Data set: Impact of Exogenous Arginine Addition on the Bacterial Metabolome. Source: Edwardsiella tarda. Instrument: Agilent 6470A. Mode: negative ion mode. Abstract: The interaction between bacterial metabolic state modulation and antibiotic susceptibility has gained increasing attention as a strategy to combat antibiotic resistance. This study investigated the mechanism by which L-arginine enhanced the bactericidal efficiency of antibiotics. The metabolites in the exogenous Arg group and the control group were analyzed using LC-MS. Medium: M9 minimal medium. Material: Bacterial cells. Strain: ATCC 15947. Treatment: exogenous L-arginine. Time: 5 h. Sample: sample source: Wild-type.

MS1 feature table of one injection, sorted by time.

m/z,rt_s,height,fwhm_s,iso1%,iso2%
300.254,448,9.1e5,5,-,-
295.264,448,6.5e5,15,-,-
316.957,448,3.6e5,28,-,-
368.241,448,3.6e5,4,-,-
427.210,451,8.4e5,5,-,-
112.964,451,6.4e5,7,-,-
724.873,451,5.4e5,82,-,-
311.222,451,5.4e5,6,-,-
463.247,452,7.2e5,11,21,-
269.212,453,2.7e6,5,19,-
337.199,453,8.2e5,4,-,-
450.271,454,1.4e6,5,25,-
584.284,454,5.6e5,5,-,-
508.268,454,4.6e5,5,-,-
985.555,454,3.6e5,54,49,-
373.045,454,4.7e5,4,-,-
710.178,454,3.9e5,5,-,-
284.223,455,1.3e6,5,18,-
574.201,456,7.6e5,6,-,-
368.147,456,6.9e5,4,-,-
121.058,456,3.4e5,5,-,-
642.189,456,9.1e5,6,-,-
620.207,456,6.5e5,6,-,-
384.143,456,6.3e5,4,-,-
454.174,456,3.4e5,3,-,-
532.190,457,1.4e6,4,20,-
465.262,457,1.0e6,5,22,-
600.178,457,7.4e5,4,-,-
199.169,457,7.3e5,5,-,-
668.165,457,3.8e5,4,-,-
496.140,457,3.6e5,4,-,-
514.893,457,1.4e6,109,-,-
293.179,457,5.5e5,6,-,-
505.281,458,5.0e5,75,-,-
440.241,459,2.1e6,5,23,-
300.254,459,7.2e5,4,-,-
256.191,460,1.1e6,4,-,-
453.262,460,5.0e5,13,-,-
626.194,462,2.2e6,4,30,-
694.182,462,1.0e6,4,24,-
